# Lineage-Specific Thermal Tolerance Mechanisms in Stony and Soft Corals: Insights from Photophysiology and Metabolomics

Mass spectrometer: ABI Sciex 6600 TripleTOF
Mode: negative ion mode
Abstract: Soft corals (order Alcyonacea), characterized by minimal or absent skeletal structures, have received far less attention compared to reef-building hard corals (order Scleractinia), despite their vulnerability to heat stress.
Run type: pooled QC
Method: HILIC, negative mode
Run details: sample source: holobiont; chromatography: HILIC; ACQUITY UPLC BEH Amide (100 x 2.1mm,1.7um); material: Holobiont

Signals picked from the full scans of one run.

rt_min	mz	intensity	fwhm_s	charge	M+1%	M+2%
0.43	637.394	2.4e4	3	1	39	-
0.43	695.476	2.4e4	3	1	30	-
0.43	641.423	2.2e4	4	1	40	-
0.43	627.407	2.0e4	4	1	44	-
0.43	613.392	1.6e4	3	1	37	-
0.43	639.410	1.5e4	3	-	-	-
0.43	603.411	1.5e4	4	-	-	-
0.43	365.162	1.4e4	4	-	-	-
0.43	589.242	1.3e4	3	-	-	-
0.43	371.100	1.1e4	3	-	-	-
0.43	625.393	1.1e4	3	-	-	-
0.43	284.154	1.0e4	3	-	-	-
0.43	475.344	1.0e4	3	-	-	-
0.43	247.100	9.1e3	4	-	-	-
0.43	667.436	7.2e3	3	-	-	-
0.43	307.157	7.0e3	4	-	-	-
0.43	669.453	4.4e3	3	-	-	-
0.43	348.897	3.5e3	3	-	-	-
0.44	421.122	3.9e4	6	1	25	-
0.44	438.806	3.7e4	5	-	-	-
0.44	295.092	2.7e4	6	-	-	-
0.44	423.012	1.9e4	6	1	28	-
0.44	440.804	1.8e4	5	-	-	-
0.44	269.131	9.1e3	3	-	-	-
0.44	220.061	9.1e3	5	-	-	-
0.44	270.139	8.7e3	3	-	-	-
0.44	159.030	7.7e3	4	-	-	-
0.44	242.855	7.1e3	3	-	-	-
0.44	425.256	7.1e3	3	-	-	-
0.44	375.118	6.4e3	5	-	-	-
0.44	330.108	6.4e3	3	-	-	-
0.44	178.880	5.7e3	3	-	-	-
0.44	311.783	5.2e3	3	-	-	-
0.44	562.872	4.8e3	4	-	-	-
0.44	157.900	3.9e3	3	-	-	-
0.45	353.201	4.3e4	5	1	21	-
0.45	209.084	4.2e4	4	1	12	-
0.45	203.082	3.5e4	5	-	-	-
0.45	316.738	1.7e4	4	-	-	-
0.45	318.737	8.0e3	3	-	-	-
0.45	195.069	5.4e3	3	-	-	-
0.46	397.225	3.2e4	4	-	-	-
0.46	334.103	3.2e4	3	-	-	-
0.46	320.046	3.0e4	6	-	-	-
0.46	310.178	2.8e4	6	-	-	-
0.46	151.999	2.3e4	3	-	-	-
0.46	754.219	2.3e4	3	-	-	-
0.46	504.162	2.1e4	5	-	-	-
0.46	306.029	2.0e4	5	-	-	-
0.46	288.089	1.9e4	4	-	-	-
0.46	275.103	1.8e4	4	-	-	-
0.46	162.056	1.7e4	5	-	-	-
0.46	663.127	1.6e4	3	-	-	-
0.46	515.130	1.5e4	5	-	-	-
0.46	631.251	1.3e4	3	-	-	-
0.46	417.209	1.2e4	3	-	-	-
0.46	175.051	9.0e3	5	-	-	-
0.46	380.713	8.8e3	3	-	-	-
0.46	503.195	7.7e3	4	-	-	-
0.46	131.061	4.6e3	3	-	-	-
0.47	441.252	3.4e4	3	-	-	-
0.47	275.024	2.9e4	3	-	-	-
0.47	431.075	2.2e4	4	-	-	-
0.47	221.085	2.1e4	3	-	-	-
0.47	751.177	2.0e4	3	-	-	-
0.47	318.064	1.6e4	5	-	-	-
0.47	139.040	1.5e4	5	-	-	-
0.47	413.137	1.5e4	6	-	-	-
0.47	150.055	1.1e4	3	-	-	-
0.47	272.061	1.1e4	3	-	-	-
0.47	240.000	1.0e4	3	-	-	-
0.47	226.830	1.0e4	5	-	-	-
0.47	481.297	8.3e3	3	-	-	-
0.47	98.025	8.2e3	4	-	-	-
0.47	199.881	7.8e3	6	-	-	-
0.47	165.530	6.6e3	3	-	-	-
0.47	602.162	6.3e3	4	-	-	-
0.48	405.094	3.0e4	5	-	-	-
0.48	217.098	2.9e4	5	-	-	-
0.48	317.045	2.8e4	5	-	-	-
0.48	388.114	2.1e4	6	-	-	-
0.48	647.247	1.6e4	4	-	-	-
0.48	597.406	1.4e4	3	-	-	-
0.48	301.081	1.2e4	7	-	-	-
0.48	485.278	1.2e4	3	-	-	-
0.48	839.227	1.0e4	3	-	-	-
0.48	545.155	7.0e3	4	-	-	-
0.49	129.055	2.9e4	3	-	-	-
0.49	533.115	2.8e4	3	-	-	-
0.49	600.151	2.4e4	3	-	-	-
0.49	322.138	2.1e4	3	-	-	-
0.49	136.999	1.8e4	4	-	-	-
0.49	698.171	1.4e4	4	-	-	-
0.49	785.213	1.4e4	3	-	-	-
0.49	691.282	6.8e3	3	-	-	-
0.51	528.093	4.1e4	3	-	-	-
0.51	308.945	4.0e4	3	-	-	-
0.51	477.116	3.9e4	3	-	-	-
0.51	363.050	3.5e4	3	-	-	-
0.51	174.031	2.3e4	3	-	-	-
0.51	246.077	1.9e4	5	-	-	-
0.51	558.182	1.9e4	5	-	-	-
0.51	108.009	1.4e4	5	-	-	-
0.51	674.231	1.2e4	3	-	-	-
0.52	329.125	3.8e4	3	-	-	-
0.52	517.155	2.1e4	2	-	-	-
0.52	89.024	2.1e4	3	-	-	-
0.52	259.069	2.0e4	5	-	-	-
0.52	149.035	1.6e4	3	-	-	-
0.52	96.009	1.2e4	3	-	-	-
0.52	643.225	1.2e4	3	-	-	-
0.53	204.067	4.0e4	5	-	-	-
0.53	656.490	3.3e4	3	-	-	-
0.53	249.081	3.2e4	3	-	-	-
0.53	230.047	3.2e4	3	-	-	-
0.53	729.240	2.4e4	4	-	-	-
0.54	383.110	4.1e4	7	-	-	-
0.54	162.956	3.9e4	3	-	-	-
0.54	250.075	3.0e4	9	-	-	-
0.54	505.191	2.5e4	3	-	-	-
0.54	116.929	1.3e4	6	-	-	-
0.55	775.289	2.8e4	4	-	-	-
0.55	196.976	2.1e4	5	-	-	-
0.56	291.062	3.9e4	3	-	-	-
0.56	690.499	3.5e4	3	-	-	-
0.56	126.987	3.3e4	3	-	-	-
0.56	478.146	3.2e4	5	-	-	-
0.56	113.043	3.1e4	9	-	-	-
0.57	702.228	3.4e4	5	-	-	-
0.57	410.122	3.2e4	4	-	-	-
0.57	780.320	3.0e4	3	-	-	-
0.57	265.083	2.8e4	9	-	-	-
0.57	253.047	2.7e4	3	-	-	-
0.58	494.174	4.3e4	6	-	-	-
0.58	238.037	2.5e4	5	-	-	-
0.58	262.073	2.3e4	8	-	-	-
0.60	332.090	3.9e4	3	-	-	-
0.60	464.164	3.8e4	4	-	-	-
0.60	224.056	2.7e4	3	-	-	-
0.60	320.088	2.2e4	4	-	-	-
0.60	261.088	2.2e4	7	-	-	-
0.61	351.084	4.2e4	3	-	-	-
0.61	769.301	4.1e4	6	-	-	-
0.61	208.062	2.6e4	6	-	-	-
0.62	741.274	3.4e4	7	-	-	-
0.63	322.109	4.0e4	6	-	-	-
0.63	211.063	3.8e4	3	-	-	-
0.65	864.574	4.3e4	4	-	-	-
0.66	840.579	3.9e4	4	1	55	-
0.66	866.588	3.4e4	4	1	48	-
0.66	868.605	3.4e4	5	1	51	-
0.66	798.563	3.0e4	3	-	-	-
0.66	1017.577	1.7e4	4	1	68	-
0.66	880.631	1.3e4	3	-	-	-
0.66	549.326	1.1e4	4	-	-	-
0.66	545.293	9.9e3	5	-	-	-
0.66	389.290	9.1e3	5	-	-	-
0.66	417.320	8.9e3	5	-	-	-
0.66	879.617	8.6e3	3	-	-	-
0.66	284.078	7.7e3	7	-	-	-
0.67	816.572	4.1e4	5	1	57	85
0.67	753.559	3.9e4	5	1	54	-
0.67	842.589	3.9e4	5	1	55	-
0.67	957.557	3.5e4	5	1	53	27
0.67	804.555	3.3e4	5	1	40	-
0.67	844.601	3.3e4	5	1	63	69
0.67	857.606	3.3e4	5	-	-	-
0.67	814.559	3.3e4	6	1	49	-
0.67	726.546	3.2e4	5	1	35	-
0.67	794.590	3.0e4	3	-	-	-
0.67	97.029	2.8e4	10	-	-	-
0.67	910.614	2.8e4	4	-	-	-
0.67	778.573	2.8e4	5	1	47	-
0.67	280.263	2.6e4	3	-	-	-
0.67	793.582	2.5e4	3	-	-	-
0.67	838.567	2.4e4	3	1	43	-
0.67	780.584	2.4e4	5	1	41	-
0.67	253.092	2.3e4	5	-	-	-
0.67	912.587	2.3e4	3	1	53	-
0.67	931.542	2.2e4	5	1	62	-
0.67	766.562	2.2e4	4	-	-	-
0.67	939.613	2.0e4	4	1	46	-
0.67	808.628	2.0e4	4	1	58	-
0.67	764.543	1.9e4	3	-	-	-
0.67	792.566	1.9e4	4	-	-	-
0.67	681.486	1.8e4	3	-	-	-
0.67	806.572	1.6e4	3	1	59	-
0.67	491.321	1.5e4	5	-	-	-
0.67	908.603	1.4e4	4	-	-	-
0.67	707.499	1.3e4	3	-	-	-
0.67	936.642	1.2e4	3	-	-	-
0.67	424.135	1.2e4	5	-	-	-
0.67	758.498	1.2e4	3	-	-	-
0.67	745.484	1.1e4	3	-	-	-
0.67	788.532	1.1e4	4	-	-	-
0.67	485.274	1.1e4	6	-	-	-
0.67	882.651	1.0e4	4	-	-	-
0.67	709.514	9.6e3	3	-	-	-
0.67	789.542	9.2e3	3	-	-	-
0.67	955.543	9.0e3	5	-	-	-
0.67	740.507	7.9e3	3	-	-	-
0.67	777.562	7.7e3	3	-	-	-
0.67	191.046	7.6e3	7	-	-	-
0.67	775.535	7.5e3	5	-	-	-
0.67	487.290	7.2e3	4	-	-	-
0.67	523.253	7.2e3	7	-	-	-
0.67	338.107	5.9e3	3	-	-	-
0.69	810.643	3.5e4	5	1	48	-
0.69	782.612	3.0e4	5	1	45	-
0.69	712.535	1.8e4	5	1	41	-
0.69	238.048	1.8e4	5	-	-	-
0.69	796.626	1.7e4	5	1	47	-
0.69	76.970	1.3e4	5	-	-	-
0.69	938.643	1.2e4	4	-	-	-
0.69	820.581	1.1e4	3	-	-	-
0.69	821.610	1.0e4	3	-	-	-
0.69	115.039	1.0e4	9	-	-	-
0.69	487.181	9.9e3	5	-	-	-
0.69	290.114	9.8e3	3	-	-	-
0.69	991.558	8.7e3	5	1	56	-
0.69	951.550	7.7e3	5	1	58	-
0.69	730.467	7.1e3	3	-	-	-
0.69	348.083	5.2e3	3	-	-	-
0.70	165.066	3.1e4	3	-	-	-
0.70	398.120	2.9e4	3	-	-	-
0.70	574.284	1.6e4	5	1	30	-
0.70	819.593	1.2e4	4	-	-	-
0.70	240.050	1.2e4	12	-	-	-
0.70	497.151	1.1e4	5	-	-	-
0.70	202.071	9.7e3	6	-	-	-
0.70	71.014	9.2e3	8	-	-	-
0.70	323.088	8.0e3	7	-	-	-
0.70	281.077	7.3e3	7	-	-	-
0.70	354.106	7.2e3	4	-	-	-
0.70	197.060	7.2e3	10	-	-	-
0.70	300.072	6.1e3	5	-	-	-
0.70	233.154	4.8e3	10	-	-	-
0.70	250.075	4.7e3	19	-	-	-
0.71	551.198	4.0e4	4	1	29	-
0.71	114.019	4.0e4	10	-	-	-
0.71	228.034	2.7e4	3	-	-	-
0.71	547.261	2.6e4	8	1	30	28
0.71	483.134	2.1e4	5	-	-	-
0.71	137.024	1.9e4	5	-	-	-
0.71	545.250	1.5e4	7	1	30	-
0.71	171.012	1.5e4	3	-	-	-
0.71	220.877	1.1e4	3	-	-	-
0.71	572.269	1.0e4	5	-	-	-
0.71	328.065	9.6e3	4	-	-	-
0.71	183.040	8.1e3	3	-	-	-
0.71	276.049	5.2e3	3	-	-	-
0.71	540.180	5.1e3	6	-	-	-
0.72	280.056	4.1e4	3	-	-	-
0.72	297.137	2.5e4	5	-	-	-
0.72	270.061	1.4e4	5	-	-	-
0.72	439.144	9.1e3	3	-	-	-
0.72	463.356	8.9e3	5	-	-	-
0.72	109.941	7.1e3	6	-	-	-
0.72	435.324	6.8e3	4	-	-	-
0.72	437.339	6.5e3	4	-	-	-
0.72	526.167	5.3e3	7	-	-	-
0.72	246.077	4.3e3	3	-	-	-
0.73	206.020	3.4e4	7	-	-	-
0.73	87.008	3.3e4	9	-	-	-
0.73	142.026	3.0e4	3	-	-	-
0.73	440.130	2.9e4	3	-	-	-
0.73	820.512	2.4e4	3	-	-	-
0.73	248.019	2.2e4	6	-	-	-
0.73	169.013	1.9e4	6	-	-	-
0.73	467.387	1.8e4	6	-	-	-
0.73	456.123	1.6e4	3	-	-	-
0.73	460.280	1.4e4	4	-	-	-
0.73	461.129	1.0e4	7	-	-	-
0.73	653.463	7.6e3	3	-	-	-
0.73	140.035	6.7e3	9	-	-	-
0.73	349.088	6.1e3	7	-	-	-
0.73	266.068	5.8e3	5	-	-	-
0.73	298.092	4.4e3	6	-	-	-
0.74	150.055	3.8e4	3	-	-	-
0.74	836.541	3.4e4	3	1	52	-
0.74	403.160	3.2e4	3	-	-	-
0.74	139.040	2.7e4	3	-	-	-
0.74	644.453	2.6e4	3	-	-	-
0.74	236.022	2.3e4	4	-	-	-
0.74	141.019	2.2e4	4	-	-	-
0.74	488.150	2.2e4	7	1	33	-
0.74	432.249	2.1e4	4	-	-	-
0.74	125.024	2.0e4	9	-	-	-
0.74	196.025	1.5e4	4	-	-	-
0.74	433.170	1.4e4	3	-	-	-
0.74	177.066	1.4e4	3	-	-	-
0.74	439.356	1.1e4	4	-	-	-
0.74	168.030	1.1e4	5	-	-	-
0.74	151.051	8.9e3	7	-	-	-
0.74	295.042	8.7e3	3	-	-	-
0.74	95.952	8.3e3	4	-	-	-
0.74	686.503	7.1e3	3	-	-	-
0.74	383.110	6.6e3	5	-	-	-
0.74	111.008	5.9e3	3	-	-	-
0.74	410.117	5.7e3	4	-	-	-
0.75	149.035	3.5e4	3	-	-	-
0.75	401.120	3.1e4	4	-	-	-
0.75	524.186	3.1e4	3	-	-	-
0.75	264.096	2.5e4	3	-	-	-
0.75	286.989	2.4e4	5	-	-	-
0.75	188.081	2.3e4	5	-	-	-
0.75	207.113	2.2e4	5	-	-	-
0.75	135.944	2.1e4	8	-	-	-
0.75	140.070	1.9e4	3	-	-	-
0.75	193.097	1.8e4	3	-	-	-
0.75	185.045	1.7e4	4	-	-	-
0.75	161.070	1.5e4	4	-	-	-
0.75	220.108	1.5e4	3	-	-	-
0.75	592.220	1.4e4	3	-	-	-
0.75	193.061	1.2e4	3	-	-	-
0.75	147.021	1.0e4	3	-	-	-
0.75	383.293	9.3e3	3	-	-	-
0.75	99.925	9.1e3	7	-	-	-
0.75	646.465	8.8e3	3	-	-	-
0.75	578.203	8.6e3	3	-	-	-
0.75	141.054	8.3e3	3	-	-	-
0.75	334.104	6.6e3	3	-	-	-
0.76	285.071	4.1e4	5	-	-	-
0.76	116.928	3.4e4	7	-	-	-
0.76	245.056	3.2e4	4	-	-	-
0.76	417.108	3.0e4	3	-	-	-
0.76	113.024	2.5e4	10	-	-	-
0.76	201.066	2.2e4	7	-	-	-
0.76	407.294	2.2e4	3	1	31	-
0.76	174.060	1.9e4	3	-	-	-
0.76	241.002	1.8e4	5	-	-	-
0.76	524.275	1.6e4	5	1	46	-
0.76	291.162	1.4e4	3	-	-	-
0.76	233.040	1.4e4	7	-	-	-
0.76	263.067	1.3e4	4	-	-	-
0.76	286.083	1.2e4	3	-	-	-
0.76	175.023	1.1e4	9	-	-	-
0.76	114.935	1.1e4	7	-	-	-
0.76	419.108	1.1e4	7	-	-	-
0.76	138.020	1.0e4	9	-	-	-
0.76	474.134	1.0e4	9	-	-	-
0.76	157.123	1.0e4	8	-	-	-
0.76	221.057	6.1e3	8	-	-	-
0.76	168.066	6.1e3	3	-	-	-
0.76	121.029	5.6e3	4	-	-	-
0.76	656.455	4.9e3	5	-	-	-
0.76	148.040	4.3e3	3	-	-	-
0.78	604.421	4.2e4	3	-	-	-
0.78	343.158	4.0e4	10	1	17	-
0.78	184.061	3.7e4	4	-	-	-
0.78	502.315	3.1e4	3	1	30	-
0.78	304.058	2.7e4	4	-	-	-
0.78	289.082	2.5e4	9	-	-	-
0.78	182.045	2.4e4	6	-	-	-
0.78	312.002	2.4e4	5	-	-	-
0.78	444.124	2.4e4	4	-	-	-
0.78	630.439	2.2e4	6	1	38	-
0.78	314.149	1.8e4	4	-	-	-
0.78	255.063	1.7e4	4	-	-	-
0.78	330.216	1.7e4	4	-	-	-
0.78	308.123	1.6e4	3	-	-	-
0.78	422.256	1.5e4	3	-	-	-
0.78	337.309	1.3e4	3	-	-	-
0.78	290.087	1.3e4	4	-	-	-
0.78	357.278	1.3e4	3	-	-	-
0.78	208.022	1.3e4	9	-	-	-
0.78	335.292	1.2e4	3	-	-	-
0.78	332.085	1.1e4	3	-	-	-
0.78	355.071	1.1e4	6	-	-	-
0.78	280.996	1.0e4	5	-	-	-
0.78	306.056	1.0e4	5	-	-	-
0.78	256.996	9.2e3	5	-	-	-
0.78	144.038	9.0e3	9	-	-	-
0.78	257.062	8.9e3	9	-	-	-
0.78	447.117	8.9e3	6	-	-	-
0.78	355.262	8.7e3	3	-	-	-
0.78	181.049	8.3e3	3	-	-	-
0.78	291.098	7.8e3	9	-	-	-
0.78	272.102	6.9e3	5	-	-	-
0.78	245.092	6.3e3	3	-	-	-
0.78	136.040	5.8e3	3	-	-	-
0.78	261.087	5.4e3	5	-	-	-
0.78	315.195	5.1e3	3	-	-	-
0.78	247.071	4.4e3	3	-	-	-
0.79	226.029	3.8e4	7	-	-	-
0.79	195.037	1.8e4	7	-	-	-
0.79	129.019	1.7e4	6	-	-	-
0.79	154.050	1.5e4	4	-	-	-
0.79	556.175	1.4e4	8	-	-	-
0.79	276.127	1.0e4	6	-	-	-
0.79	320.088	8.9e3	4	-	-	-
0.80	311.293	3.5e4	3	-	-	-
0.80	302.272	3.5e4	3	-	-	-
0.80	293.247	2.4e4	3	-	-	-
0.80	461.053	2.0e4	3	-	-	-
0.80	293.114	1.8e4	3	-	-	-
0.80	463.052	1.6e4	4	-	-	-
0.80	363.049	1.6e4	12	-	-	-
0.80	195.077	9.3e3	3	-	-	-
0.80	112.004	6.8e3	3	-	-	-
